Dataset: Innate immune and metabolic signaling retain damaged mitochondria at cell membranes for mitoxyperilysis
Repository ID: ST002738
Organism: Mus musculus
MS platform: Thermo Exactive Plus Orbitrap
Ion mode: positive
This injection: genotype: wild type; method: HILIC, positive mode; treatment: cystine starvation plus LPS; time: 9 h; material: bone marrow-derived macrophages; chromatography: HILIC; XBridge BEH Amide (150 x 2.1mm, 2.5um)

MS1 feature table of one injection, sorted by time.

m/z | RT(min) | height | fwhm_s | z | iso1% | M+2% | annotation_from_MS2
135.0788 | 0.12 | 6.4e6 | 9 | 1 | 8 | - |
67.0291 | 0.12 | 4.1e6 | 9 | - | - | - |
94.0524 | 0.12 | 3.7e6 | 9 | 1 | 7 | - |
112.0629 | 0.12 | 3.4e6 | 9 | - | - | - |
125.0819 | 0.40 | 3.6e6 | 16 | - | - | - |
94.0524 | 1.43 | 1.0e7 | 227 | - | - | - |
112.0629 | 1.43 | 7.3e6 | 229 | - | - | - |
100.0391 | 1.43 | 4.2e6 | 159 | 1 | 4 | - |
107.0602 | 1.43 | 4.2e6 | 243 | - | - | - |
85.0395 | 1.46 | 1.8e7 | 227 | 1 | 3 | - |
84.0555 | 1.46 | 9.7e6 | 200 | 1 | 3 | - | C3H6N3+
68.0495 | 1.77 | 3.6e6 | 227 | - | - | - |
167.0924 | 1.92 | 3.0e7 | 227 | - | - | - |
176.1053 | 1.92 | 2.5e7 | 227 | 1 | 10 | - |
179.0924 | 1.92 | 1.1e7 | 227 | 1 | 8 | - | C8H11N4O+
161.0819 | 1.92 | 8.3e6 | 230 | 1 | 9 | - | C8H9N4+
136.0867 | 1.92 | 6.4e6 | 193 | 1 | 6 | - | C7H10N3+
202.1083 | 1.92 | 5.9e6 | 220 | - | - | - | C10H12N5+
137.0820 | 1.92 | 5.8e6 | 120 | - | - | - | C6H9N4+
166.1084 | 1.92 | 4.5e6 | 202 | - | - | - |
153.1132 | 1.92 | 4.0e6 | 11 | 1 | 9 | - |
138.1024 | 1.92 | 3.8e6 | 75 | - | - | - |
134.0710 | 1.92 | 3.3e6 | 225 | - | - | - |
192.1240 | 1.92 | 3.2e6 | 11 | - | - | - |
81.0446 | 2.07 | 3.8e7 | 300 | 1 | 5 | - |
60.0445 | 2.07 | 8.4e6 | 250 | - | - | - |
98.0711 | 2.11 | 2.2e7 | 227 | 1 | 4 | - | C4H8N3+
163.0975 | 2.11 | 1.1e7 | 202 | - | - | - | C8H11N4+
99.0551 | 2.11 | 8.7e6 | 255 | 1 | 4 | - |
140.0816 | 2.11 | 8.0e6 | 295 | 1 | 7 | - | C6H10N3O+
101.0708 | 2.14 | 2.2e7 | 146 | 1 | 4 | - | C4H9N2O+
112.0867 | 2.14 | 1.3e7 | 11 | 1 | 5 | - |
125.0820 | 2.14 | 8.7e6 | 93 | - | - | - |
97.0759 | 2.14 | 6.7e6 | 25 | - | - | - |
110.0711 | 2.14 | 4.8e6 | 223 | - | - | - | C5H8N3+
87.0915 | 2.14 | 4.3e6 | 11 | - | - | - |
139.0738 | 2.22 | 6.7e6 | 250 | - | - | - |
149.0819 | 2.26 | 2.0e7 | 236 | 1 | 8 | - |
67.0291 | 2.26 | 1.4e7 | 234 | 1 | 4 | - |
135.0788 | 2.29 | 2.2e7 | 227 | - | - | - |
101.0344 | 2.86 | 8.7e6 | 195 | - | - | - |
83.0602 | 2.90 | 1.8e7 | 295 | - | - | - | C4H7N2+
112.0867 | 2.90 | 1.3e7 | 18 | - | - | - | C5H10N3+
122.0712 | 2.90 | 7.0e6 | 257 | - | - | - |
87.0915 | 2.90 | 4.0e6 | 18 | - | - | - |
309.1110 | 3.24 | 1.3e8 | 18 | 1 | 20 | 2 | C19H17O4+
163.0387 | 3.24 | 6.5e6 | 18 | 1 | 12 | - |
684.1997 | 3.50 | 1.0e7 | 14 | 1 | 55 | 35 |
610.1816 | 3.54 | 6.0e7 | 14 | 1 | 58 | 33 |
663.4515 | 3.58 | 2.1e7 | 11 | 1 | 46 | 10 |
536.1646 | 3.58 | 8.9e6 | 9 | 1 | 33 | 21 |
680.4769 | 3.58 | 5.3e6 | 11 | 1 | 51 | - |
151.0976 | 3.65 | 1.5e7 | 11 | 1 | 7 | - | C7H11N4+
112.0868 | 3.65 | 1.4e7 | 14 | 1 | 5 | - |
126.1023 | 3.65 | 9.1e6 | 23 | 1 | 6 | - | C6H12N3+
125.0820 | 3.65 | 7.3e6 | 34 | - | - | - |
165.1132 | 3.65 | 6.2e6 | 23 | - | - | - |
190.1084 | 3.65 | 4.9e6 | 14 | 1 | 8 | - |
153.1132 | 3.65 | 4.9e6 | 14 | 1 | 8 | - |
178.1084 | 3.65 | 4.8e6 | 11 | 1 | 6 | 8 |
87.0916 | 3.65 | 4.2e6 | 16 | - | - | - |
192.1240 | 3.65 | 4.2e6 | 11 | 1 | 7 | - |
139.0976 | 3.65 | 3.7e6 | 14 | - | - | - |
111.0915 | 3.65 | 3.7e6 | 14 | - | - | - |
128.0816 | 3.65 | 3.5e6 | 20 | - | - | - |
177.1132 | 3.65 | 3.2e6 | 11 | - | - | - |
113.0595 | 3.77 | 4.3e6 | 9 | - | - | - |
87.0915 | 3.80 | 4.4e6 | 9 | - | - | - |
272.1847 | 3.80 | 4.2e6 | 9 | 1 | 13 | - |
338.2160 | 3.80 | 3.8e6 | 9 | - | - | - |
430.2421 | 3.84 | 7.1e7 | 9 | 1 | 23 | 3 | C21H36NO8+
312.3249 | 3.84 | 3.9e6 | 9 | 1 | 20 | - |
308.2056 | 3.88 | 7.2e6 | 9 | - | - | - | C14H30NO6+
323.1265 | 3.88 | 5.1e6 | 9 | - | - | - | Pyranocoumarin, C20H18O4 [M+H]+
159.0649 | 3.88 | 3.8e6 | 7 | - | - | - |
294.1900 | 3.92 | 4.9e6 | 9 | - | - | - | C13H28NO6+
326.3404 | 3.92 | 3.4e6 | 9 | - | - | - |
151.0976 | 3.96 | 6.0e6 | 21 | - | - | - | C7H11N4+
298.3092 | 3.96 | 5.7e6 | 9 | - | - | - |
114.0548 | 3.99 | 3.2e6 | 9 | - | - | - |
170.1172 | 3.99 | 3.2e6 | 9 | - | - | - |
203.1386 | 4.03 | 6.2e6 | 7 | - | - | - |
158.1537 | 4.03 | 3.4e6 | 11 | - | - | - |
251.1270 | 4.03 | 3.3e6 | 9 | - | - | - |
293.1948 | 4.11 | 3.2e7 | 9 | 1 | 14 | - | C14H29O6+
310.2212 | 4.11 | 8.9e6 | 9 | 1 | 14 | - | C14H32NO6+
315.1766 | 4.11 | 4.0e6 | 9 | - | - | - |
393.2847 | 4.15 | 2.2e7 | 9 | - | - | - | C21H37N4O3+
235.1534 | 4.15 | 1.9e7 | 9 | - | - | - | C11H23O5+
101.0596 | 4.15 | 1.8e7 | 9 | 1 | 5 | - |
376.2581 | 4.15 | 1.1e7 | 9 | - | - | - | C21H34N3O3+
257.1351 | 4.15 | 3.2e6 | 9 | - | - | - |
279.1792 | 4.18 | 1.5e7 | 18 | 1 | 14 | - | C13H27O6+
221.1378 | 4.18 | 1.1e7 | 16 | 1 | 10 | 5 |
87.0439 | 4.18 | 4.9e6 | 14 | - | - | - |
237.1478 | 4.22 | 5.0e6 | 9 | 1 | 14 | - | C14H21O3+
296.2057 | 4.22 | 4.6e6 | 16 | 1 | 13 | - | C13H30NO6+
172.1329 | 4.26 | 2.2e7 | 9 | - | - | - | C9H17NO2 [M+H]+
265.1637 | 4.26 | 5.0e6 | 18 | 1 | 12 | - | C12H25O6+
249.1689 | 4.34 | 9.0e6 | 9 | - | - | - | C12H25O5+
271.1507 | 4.34 | 3.9e6 | 9 | - | - | - |
207.1223 | 4.34 | 3.6e6 | 9 | - | - | - |
231.1585 | 4.34 | 3.2e6 | 9 | - | - | - |
163.1326 | 4.38 | 5.9e7 | 11 | 1 | 9 | - |
185.1145 | 4.38 | 6.8e6 | 9 | 1 | 8 | - |
154.1224 | 4.38 | 5.3e6 | 9 | - | - | - | C9H16NO+
109.1010 | 4.41 | 1.1e7 | 9 | 1 | 8 | - | C8H13+
115.0752 | 4.45 | 6.9e6 | 14 | 1 | 6 | - | C6H11O2+
191.1275 | 4.49 | 2.2e7 | 9 | 1 | 10 | - | C9H19O4+
158.0962 | 4.49 | 5.9e6 | 9 | 1 | 11 | - |
213.1093 | 4.49 | 5.3e6 | 9 | - | - | - |
208.1539 | 4.49 | 4.8e6 | 9 | - | - | - |
235.1534 | 4.57 | 4.4e6 | 12 | - | - | - | C11H23O5+
281.1374 | 4.60 | 6.7e6 | 11 | 1 | 16 | - | C15H21O5+
185.1282 | 4.64 | 3.3e7 | 9 | 1 | 9 | - |
221.1046 | 4.64 | 1.8e7 | 9 | 1 | 9 | 31 |
127.0863 | 4.64 | 1.6e7 | 9 | - | - | - |
187.1438 | 4.64 | 5.7e6 | 9 | - | - | - | C9H19N2O2+
468.4399 | 4.64 | 4.5e6 | 9 | 1 | 28 | - |
171.1489 | 4.64 | 3.5e6 | 14 | 1 | 9 | - |
440.4085 | 4.68 | 7.2e6 | 11 | 1 | 24 | - | C27H54NO3+
251.1845 | 4.76 | 7.2e7 | 14 | 1 | 12 | 1 |
273.1664 | 4.76 | 1.4e7 | 14 | 1 | 13 | - |
309.2260 | 4.76 | 9.1e6 | 9 | 1 | 18 | - | C15H33O6+
199.1564 | 4.76 | 6.0e6 | 20 | 2 | 24 | - |
117.0908 | 4.76 | 4.1e6 | 14 | - | - | - |
258.1691 | 4.76 | 3.2e6 | 27 | 1 | 15 | - |
415.2102 | 4.79 | 7.9e7 | 9 | 1 | 27 | 3 |
432.2368 | 4.79 | 3.9e7 | 9 | 1 | 27 | 3 |
119.0854 | 4.79 | 8.1e6 | 9 | 1 | 10 | - |
125.0835 | 4.79 | 6.0e6 | 31 | - | - | - |
846.4377 | 4.79 | 4.6e6 | 9 | 1 | 59 | 18 |
300.1976 | 4.83 | 1.3e7 | 9 | - | - | - |
201.1230 | 4.83 | 3.3e6 | 9 | - | - | - |
112.0867 | 4.87 | 1.1e7 | 18 | - | - | - |
126.1023 | 4.87 | 6.1e6 | 34 | 1 | 7 | - | C6H12N3+
87.0916 | 4.87 | 5.7e6 | 9 | - | - | - |
124.0867 | 4.91 | 3.1e8 | 34 | 1 | 7 | - |
316.2107 | 4.94 | 2.0e8 | 9 | 1 | 18 | 1 |
199.1438 | 4.94 | 2.3e7 | 11 | 1 | 10 | - |
158.1537 | 4.94 | 5.4e6 | 9 | 1 | 9 | - |
300.1977 | 4.98 | 1.7e7 | 9 | 2 | 35 | - |
122.0963 | 4.98 | 1.4e7 | 9 | - | - | - |
185.1646 | 4.98 | 1.1e7 | 9 | 1 | 10 | - | C10H21N2O+
163.0976 | 4.98 | 9.3e6 | 89 | - | - | - |
154.1224 | 4.98 | 8.9e6 | 13 | - | - | - |
244.1900 | 4.98 | 3.7e6 | 9 | - | - | - |
201.1594 | 4.98 | 3.7e6 | 11 | - | - | - |
67.0291 | 5.02 | 1.7e7 | 34 | - | - | - |
161.0819 | 5.02 | 8.3e6 | 34 | - | - | - |
599.3887 | 5.02 | 6.8e6 | 9 | 1 | 33 | - |
213.1593 | 5.02 | 4.6e6 | 9 | - | - | - |
166.1085 | 5.02 | 3.2e6 | 34 | 1 | 9 | 9 |
107.0602 | 5.06 | 4.5e6 | 29 | 1 | 7 | - |
146.1174 | 5.06 | 3.8e6 | 7 | - | - | - |
111.1167 | 5.09 | 1.6e7 | 9 | - | - | - | C8H15+
259.1508 | 5.09 | 9.3e6 | 11 | 1 | 9 | - |
151.0976 | 5.09 | 7.6e6 | 31 | - | - | - | C7H11N4+
295.2105 | 5.09 | 5.1e6 | 9 | 1 | 15 | - |
69.0699 | 5.09 | 4.4e6 | 9 | - | - | - |
123.0790 | 5.13 | 1.8e8 | 40 | 1 | 7 | 6 |
82.0524 | 5.13 | 1.2e8 | 36 | 1 | 5 | 9 |
237.1690 | 5.13 | 4.6e7 | 11 | 1 | 12 | - | C11H25O5+
167.0925 | 5.13 | 3.2e7 | 34 | - | - | - |
176.1054 | 5.13 | 2.6e7 | 36 | 1 | 9 | 10 |
271.2623 | 5.13 | 2.5e7 | 43 | 1 | 19 | - | C17H35O2+
135.0789 | 5.13 | 2.4e7 | 34 | - | - | - |
149.0820 | 5.13 | 2.3e7 | 34 | 1 | 7 | - |
94.0524 | 5.13 | 1.2e7 | 34 | 1 | 5 | - |
297.2778 | 5.13 | 8.2e6 | 36 | - | - | - |
112.0629 | 5.13 | 8.0e6 | 34 | - | - | - |
202.1084 | 5.13 | 5.0e6 | 34 | - | - | - |
98.0473 | 5.13 | 4.4e6 | 36 | - | - | - |
100.0391 | 5.13 | 4.2e6 | 34 | - | - | - |
68.0495 | 5.13 | 3.9e6 | 34 | - | - | - |
134.0711 | 5.13 | 3.3e6 | 34 | - | - | - |
316.2107 | 5.17 | 1.5e8 | 9 | 1 | 18 | 1 | C16H30NO5+
193.1432 | 5.17 | 8.8e7 | 9 | - | - | - | C9H21O4+
187.1438 | 5.17 | 7.3e7 | 9 | 1 | 10 | - |
117.0908 | 5.17 | 1.7e7 | 9 | - | - | - | C6H13O2+
215.1249 | 5.17 | 1.5e7 | 9 | - | - | - | C9H20NaO4+
171.1489 | 5.17 | 6.8e6 | 9 | - | - | - |
185.1282 | 5.17 | 5.7e6 | 9 | - | - | - |
272.1848 | 5.17 | 5.6e6 | 11 | - | - | - |
284.1847 | 5.17 | 5.0e6 | 7 | - | - | - |
223.1535 | 5.20 | 3.9e7 | 7 | - | - | - |
179.1275 | 5.20 | 3.3e7 | 7 | - | - | - | C8H19O4+
103.0752 | 5.20 | 9.5e6 | 9 | - | - | - |
99.0439 | 5.20 | 3.9e6 | 9 | - | - | - |
88.0756 | 5.20 | 3.8e6 | 9 | - | - | - |
161.1170 | 5.20 | 3.3e6 | 15 | - | - | - |
114.0912 | 5.24 | 2.0e9 | 9 | - | - | - | C6H12NO+
201.1594 | 5.24 | 2.9e8 | 9 | - | - | - | C10H21N2O2+
215.1750 | 5.24 | 9.0e7 | 11 | - | - | - |
154.1224 | 5.24 | 5.7e7 | 9 | - | - | - | C9H16NO+
297.1323 | 5.24 | 4.3e7 | 7 | 1 | 13 | - | C15H21O6+
416.2266 | 5.24 | 3.7e7 | 13 | 1 | 18 | - | C20H34NO8+
300.2887 | 5.24 | 2.7e7 | 7 | - | - | - | C18H38NO2+
431.2051 | 5.24 | 1.9e7 | 7 | - | - | - | C24H31O7+
169.1333 | 5.24 | 1.6e7 | 7 | - | - | - |
429.1895 | 5.24 | 1.4e7 | 11 | - | - | - |
183.1490 | 5.24 | 1.3e7 | 13 | - | - | - |
133.0646 | 5.24 | 1.2e7 | 7 | - | - | - |
339.2882 | 5.24 | 1.1e7 | 7 | - | - | - |
165.1119 | 5.24 | 1.0e7 | 9 | - | - | - |
233.1166 | 5.24 | 8.3e6 | 9 | - | - | - |
97.0647 | 5.24 | 7.7e6 | 7 | - | - | - |
115.0882 | 5.24 | 7.0e6 | 9 | - | - | - |
255.1584 | 5.24 | 6.6e6 | 9 | - | - | - |
258.1692 | 5.24 | 6.3e6 | 9 | - | - | - |
115.0752 | 5.24 | 5.9e6 | 7 | - | - | - |
137.0959 | 5.24 | 5.4e6 | 7 | - | - | - |
118.0649 | 5.24 | 5.4e6 | 9 | - | - | - |
74.0599 | 5.24 | 5.3e6 | 9 | - | - | - |
119.0854 | 5.24 | 5.0e6 | 11 | - | - | - |
155.1064 | 5.24 | 4.7e6 | 7 | - | - | - |
335.2205 | 5.24 | 4.6e6 | 7 | - | - | - |
157.0834 | 5.24 | 4.4e6 | 7 | - | - | - |
121.1010 | 5.24 | 4.2e6 | 7 | - | - | - |
166.0860 | 5.24 | 3.9e6 | 7 | - | - | - |
489.2587 | 5.24 | 3.7e6 | 7 | - | - | - |
445.1845 | 5.24 | 3.6e6 | 7 | - | - | - |
132.1017 | 5.24 | 3.6e6 | 11 | - | - | - |
195.1376 | 5.24 | 3.3e6 | 9 | - | - | - |
279.1218 | 5.24 | 3.2e6 | 11 | - | - | - |
413.1947 | 5.24 | 3.2e6 | 11 | - | - | - |
141.0908 | 5.24 | 3.2e6 | 7 | - | - | - |
239.1483 | 5.28 | 1.6e8 | 7 | 1 | 11 | - |
195.1225 | 5.28 | 1.1e8 | 7 | 1 | 9 | 1 |
299.1479 | 5.28 | 4.2e7 | 7 | 1 | 17 | - | C15H23O6+
217.1042 | 5.28 | 3.8e7 | 7 | - | - | - |
135.0803 | 5.28 | 3.7e7 | 9 | 1 | 10 | - |
165.0756 | 5.28 | 2.9e7 | 9 | - | - | - |
261.1301 | 5.28 | 2.7e7 | 7 | - | - | - |
256.1747 | 5.28 | 2.3e7 | 7 | - | - | - |
133.0858 | 5.28 | 1.2e7 | 7 | - | - | - |
89.0596 | 5.28 | 9.0e6 | 25 | - | - | - |
321.1298 | 5.28 | 6.9e6 | 7 | - | - | - |
177.1119 | 5.28 | 6.3e6 | 9 | - | - | - |
129.0544 | 5.28 | 6.0e6 | 9 | - | - | - |
212.1489 | 5.28 | 3.9e6 | 7 | - | - | - |
147.0650 | 5.28 | 3.8e6 | 13 | - | - | - |
309.1257 | 5.28 | 3.2e6 | 9 | - | - | - |
300.2007 | 5.31 | 3.2e7 | 7 | - | - | - |
283.1743 | 5.31 | 2.9e7 | 7 | - | - | - | C12H26O7 [M+H]+
344.2268 | 5.31 | 2.1e7 | 7 | - | - | - | C14H34NO8+
627.5325 | 5.31 | 1.4e7 | 11 | 1 | 44 | 7 |
388.2530 | 5.31 | 9.8e6 | 7 | 1 | 16 | - |
786.5973 | 5.31 | 8.2e6 | 12 | 1 | 50 | 10 | PC 36:2, C44H84NO8P [M+H]+
625.5168 | 5.31 | 5.7e6 | 9 | 1 | 43 | - |
760.5815 | 5.35 | 1.1e7 | 14 | 1 | 45 | 9 | PC 34:1, C42H82NO8P [M+H]+
432.2792 | 5.35 | 5.5e6 | 9 | - | - | - |
758.5658 | 5.35 | 5.5e6 | 12 | 1 | 45 | - |
151.0963 | 5.39 | 2.7e7 | 9 | 1 | 7 | - |
173.0782 | 5.39 | 1.9e7 | 12 | 1 | 7 | - |
732.5512 | 5.39 | 7.5e6 | 14 | 1 | 44 | - |
168.1228 | 5.39 | 4.6e6 | 9 | - | - | - |
123.0551 | 5.43 | 4.9e8 | 12 | 1 | 8 | - |
124.0522 | 5.43 | 4.0e6 | 7 | 1 | 5 | - |
185.1145 | 5.51 | 1.5e7 | 28 | 1 | 9 | 1 |
163.0975 | 5.67 | 4.3e6 | 12 | - | - | - |
103.0864 | 5.70 | 4.0e6 | 9 | - | - | - |
156.1379 | 5.74 | 5.1e8 | 14 | 1 | 10 | - |
112.0867 | 5.89 | 1.1e7 | 16 | 1 | 6 | - |
112.0629 | 6.01 | 8.7e6 | 110 | - | - | - |
60.0445 | 6.04 | 8.6e6 | 144 | 1 | 4 | - |
124.0867 | 6.08 | 2.5e8 | 128 | 1 | 7 | - |
82.0524 | 6.12 | 1.2e8 | 130 | - | - | - |
271.2622 | 6.12 | 2.5e7 | 133 | 1 | 18 | - | C17H35O2+
124.0832 | 6.12 | 1.1e7 | 128 | - | - | - |
125.0820 | 6.12 | 9.1e6 | 23 | 1 | 3 | - |
297.2777 | 6.12 | 7.7e6 | 130 | - | - | - |
81.0446 | 6.16 | 4.1e7 | 142 | - | - | - |
85.0395 | 6.16 | 1.5e7 | 135 | - | - | - |
98.0473 | 6.16 | 4.9e6 | 128 | - | - | - |
101.0708 | 6.23 | 2.4e7 | 110 | - | - | - | C4H9N2O+
187.1438 | 6.46 | 5.3e7 | 20 | 1 | 9 | - |
102.0548 | 6.46 | 4.9e6 | 18 | 1 | 5 | - |
101.0344 | 6.75 | 9.2e6 | 151 | - | - | - |
125.0820 | 6.83 | 9.9e6 | 33 | - | - | - |
151.0976 | 6.98 | 7.7e6 | 27 | - | - | - | C7H11N4+
68.0495 | 6.98 | 4.0e6 | 112 | 1 | 6 | 6 |
123.0789 | 7.02 | 1.7e8 | 130 | - | - | - |
99.0551 | 7.02 | 8.8e6 | 146 | - | - | - |
139.0738 | 7.02 | 7.1e6 | 128 | 1 | 7 | - |
83.0558 | 7.02 | 5.7e6 | 128 | - | - | - |
161.0819 | 7.05 | 8.9e6 | 110 | - | - | - |
166.1084 | 7.05 | 3.6e6 | 108 | 1 | 7 | - |
167.0924 | 7.20 | 3.3e7 | 110 | - | - | - |
176.1053 | 7.20 | 2.9e7 | 110 | 1 | 10 | 11 |
135.0789 | 7.20 | 2.6e7 | 110 | 1 | 7 | 21 |
149.0820 | 7.20 | 2.5e7 | 110 | - | - | - |
67.0291 | 7.20 | 1.8e7 | 110 | - | - | - |
94.0524 | 7.20 | 1.3e7 | 110 | - | - | - |
179.0924 | 7.20 | 1.1e7 | 128 | - | - | - | C8H11N4O+
202.1083 | 7.20 | 5.4e6 | 112 | - | - | - | C10H12N5+
107.0602 | 7.20 | 4.9e6 | 110 | 1 | 6 | - |
100.0391 | 7.20 | 4.2e6 | 110 | - | - | - |
134.0711 | 7.20 | 3.6e6 | 110 | - | - | - |
83.0602 | 7.24 | 1.8e7 | 156 | - | - | - | C4H7N2+
84.0555 | 7.24 | 1.0e7 | 110 | 1 | 3 | - |
122.0712 | 7.24 | 8.3e6 | 144 | - | - | - |
110.0711 | 7.24 | 5.7e6 | 108 | - | - | - | C5H8N3+
163.0975 | 7.28 | 1.0e7 | 137 | - | - | - | C8H11N4+
151.0976 | 7.28 | 9.6e6 | 18 | 1 | 7 | - | C7H11N4+
140.0816 | 7.28 | 9.0e6 | 149 | - | - | - | C6H10N3O+
136.0867 | 7.28 | 5.3e6 | 108 | 1 | 6 | - |
165.1132 | 7.28 | 4.2e6 | 105 | 1 | 9 | - |
128.0816 | 7.28 | 3.4e6 | 18 | - | - | - |
125.0829 | 7.31 | 7.8e6 | 9 | - | - | - |
98.0711 | 7.39 | 2.3e7 | 112 | 1 | 4 | - | C4H8N3+
112.0867 | 7.39 | 1.7e7 | 16 | 1 | 5 | - |
97.0759 | 7.39 | 8.4e6 | 20 | 1 | 5 | 11 |
126.1023 | 7.39 | 6.8e6 | 83 | 1 | 6 | - | C6H12N3+
87.0916 | 7.39 | 5.1e6 | 11 | - | - | - |
153.1132 | 7.39 | 3.7e6 | 20 | - | - | - |
138.1024 | 7.39 | 3.6e6 | 103 | - | - | - |
111.0915 | 7.39 | 3.5e6 | 18 | - | - | - |
190.1084 | 7.39 | 3.2e6 | 105 | - | - | - |
187.1438 | 7.61 | 4.0e7 | 43 | 1 | 9 | - |
87.0915 | 7.76 | 3.8e6 | 11 | - | - | - |
85.0759 | 7.95 | 1.2e7 | 165 | 1 | 4 | - | C4H9N2+
103.0864 | 7.95 | 4.5e6 | 9 | - | - | - | C4H11N2O+
156.1381 | 8.03 | 2.8e7 | 28 | 1 | 11 | - |
195.1224 | 8.10 | 7.4e6 | 23 | 1 | 8 | - |
217.1042 | 8.10 | 5.3e6 | 18 | 1 | 9 | - |
85.0759 | 8.26 | 9.7e6 | 21 | - | - | - | C4H9N2+
173.0782 | 8.26 | 4.3e6 | 18 | 1 | 6 | - |
151.0964 | 8.26 | 3.8e6 | 28 | - | - | - | C7H11N4+
239.1483 | 8.34 | 9.1e6 | 21 | 1 | 10 | - |
261.1301 | 8.37 | 4.7e6 | 19 | 1 | 10 | - |
123.0552 | 8.53 | 5.3e7 | 49 | 1 | 8 | - | C6H7N2O+
298.0958 | 8.94 | 1.2e8 | 19 | 1 | 12 | 4 | 5'-methylthioadenosine, C11H15N5O3S [M+H]+
314.0907 | 8.94 | 6.6e6 | 19 | 1 | 12 | 4 | 5'-Deoxy-5'-(methylsulfinyl)adenosine, C11H15N5O4S [M+H]+
136.0616 | 8.97 | 8.4e6 | 22 | 1 | 7 | - |
299.1479 | 9.09 | 3.7e6 | 12 | 1 | 15 | - |
135.0803 | 9.09 | 3.3e6 | 10 | 1 | 8 | - |
700.5692 | 9.14 | 3.2e6 | 10 | 1 | 52 | - | HexCer 34:1;O2, C40H77NO8 [M+H]+
127.0500 | 9.26 | 3.2e6 | 12 | 1 | 5 | - | Thymine, C5H6N2O2 [M+H]+
168.0652 | 9.30 | 4.2e7 | 39 | 1 | 9 | 1 | C8H10NO3+
150.0548 | 9.30 | 2.9e7 | 36 | 1 | 10 | - | C8H8NO2+
185.1146 | 9.34 | 1.2e7 | 108 | 1 | 7 | - |
357.0867 | 9.38 | 6.4e6 | 12 | 1 | 17 | 4 |
160.0425 | 9.42 | 2.9e7 | 14 | 1 | 7 | 5 |
335.1048 | 9.42 | 2.4e7 | 14 | 1 | 18 | 4 | Penicillin G, C16H18N2O4S [M+H]+
176.0703 | 9.42 | 1.3e7 | 14 | 1 | 11 | - | C10H10NO2+
393.1578 | 9.42 | 4.1e6 | 14 | 1 | 19 | 4 |
380.1626 | 9.42 | 3.1e6 | 14 | 1 | 19 | 4 |
130.0861 | 9.66 | 3.3e6 | 60 | - | - | - | C6H12NO2+
281.0945 | 9.78 | 1.2e7 | 15 | 1 | 13 | 4 |
199.0009 | 9.78 | 3.4e6 | 46 | 1 | 6 | 40 |
786.5973 | 9.98 | 3.4e6 | 12 | 1 | 49 | - | PC 36:2, C44H84NO8P [M+H]+
760.5814 | 10.06 | 6.0e6 | 10 | 1 | 43 | 9 | PC 34:1, C42H82NO8P [M+H]+
732.5512 | 10.10 | 3.6e6 | 12 | 1 | 45 | - |
170.0809 | 10.26 | 6.0e7 | 50 | 1 | 9 | 1 | C8H11NO3 [M+H]+
152.0704 | 10.30 | 9.6e6 | 50 | 1 | 8 | - | C8H10NO2+
705.5875 | 10.30 | 5.5e6 | 10 | 1 | 43 | 9 | SM 34:0;O2, C39H81N2O6P [M+H]+
731.6032 | 10.38 | 6.5e6 | 12 | 1 | 46 | 9 | SM 36:1;O2, C41H83N2O6P [M+H]+
703.5717 | 10.47 | 2.2e8 | 12 | 1 | 44 | 10 |
701.5563 | 10.47 | 5.8e6 | 12 | 1 | 46 | - |
184.0729 | 10.47 | 5.2e6 | 14 | 1 | 6 | - | C5H15NO4P+
725.5538 | 10.47 | 4.3e6 | 12 | 1 | 43 | 9 |
426.3564 | 10.50 | 1.0e7 | 10 | 1 | 26 | 3 | C25H48NO4+
689.5560 | 10.50 | 7.7e6 | 12 | 1 | 41 | 9 |
187.1438 | 10.50 | 4.8e6 | 82 | 1 | 10 | - |
675.5402 | 10.54 | 1.4e7 | 12 | 1 | 42 | 9 | SM 32:1;O2, C37H75N2O6P [M+H]+
400.3407 | 10.62 | 1.6e7 | 10 | 1 | 25 | 2 | C23H46NO4+
144.9819 | 10.74 | 4.4e6 | 21 | 1 | 4 | 44 |
155.9739 | 10.78 | 1.1e7 | 100 | 1 | 4 | - |
197.0004 | 10.78 | 8.4e6 | 102 | 1 | 7 | - |
98.5118 | 10.78 | 5.4e6 | 93 | - | - | - |
813.6808 | 10.82 | 6.5e6 | 21 | 1 | 48 | - | SM 42:2;O2, C47H93N2O6P [M+H]+
372.3094 | 10.82 | 3.5e6 | 9 | 1 | 21 | - |
731.6030 | 10.86 | 7.0e6 | 14 | 1 | 46 | 10 | SM 36:1;O2, C41H83N2O6P [M+H]+
480.3435 | 10.86 | 5.8e6 | 9 | 1 | 23 | - | C24H51NO6P+
332.3298 | 10.86 | 5.3e6 | 12 | 1 | 27 | - | C23H42N+
466.3278 | 10.86 | 5.1e6 | 9 | 1 | 25 | - | C23H49NO6P+
627.5321 | 10.90 | 8.7e6 | 14 | 1 | 47 | 8 |
701.5561 | 10.90 | 3.4e6 | 12 | 1 | 42 | - |
242.2834 | 10.94 | 4.1e8 | 19 | 1 | 17 | 1 | C16H36N+
703.5715 | 10.94 | 1.8e8 | 12 | 1 | 44 | 10 |
464.3122 | 10.94 | 7.3e6 | 12 | 1 | 22 | - | C23H47NO6P+
519.5367 | 10.94 | 6.4e6 | 16 | 1 | 36 | 28 |
689.5557 | 10.94 | 5.0e6 | 12 | 1 | 38 | - |
184.0729 | 10.94 | 4.7e6 | 14 | 1 | 6 | - | C5H15NO4P+
304.2987 | 10.94 | 3.2e6 | 9 | 1 | 23 | - |
284.3301 | 10.98 | 1.7e7 | 12 | 1 | 21 | 3 |
675.5401 | 10.98 | 8.5e6 | 9 | 1 | 45 | 8 | SM 32:1;O2, C37H75N2O6P [M+H]+
400.3407 | 10.98 | 3.3e6 | 7 | 1 | 22 | - |
524.3699 | 11.02 | 9.2e7 | 9 | 1 | 29 | 4 | LPC 18:0, C26H54NO7P [M+H]+
438.2965 | 11.02 | 1.5e7 | 9 | 1 | 24 | - | LPE O-16:1, C21H44NO6P [M+H]+
491.5053 | 11.02 | 4.8e6 | 14 | 1 | 32 | 34 |
762.5238 | 11.02 | 3.6e6 | 26 | 1 | 44 | 10 | C40H76NO10P [M+H]+
214.2524 | 11.09 | 2.7e8 | 16 | 1 | 15 | 1 |
228.2679 | 11.09 | 1.1e8 | 19 | 1 | 16 | 1 | C15H34N+
522.3543 | 11.09 | 2.1e7 | 12 | 1 | 29 | - | LPC 18:1, C26H52NO7P [M+H]+
510.3542 | 11.09 | 5.0e6 | 9 | 1 | 26 | - |
790.5556 | 11.09 | 4.5e6 | 35 | 1 | 50 | 14 |
463.4740 | 11.09 | 3.5e6 | 12 | 1 | 34 | 33 |
110.0198 | 11.13 | 4.6e6 | 88 | - | - | - |
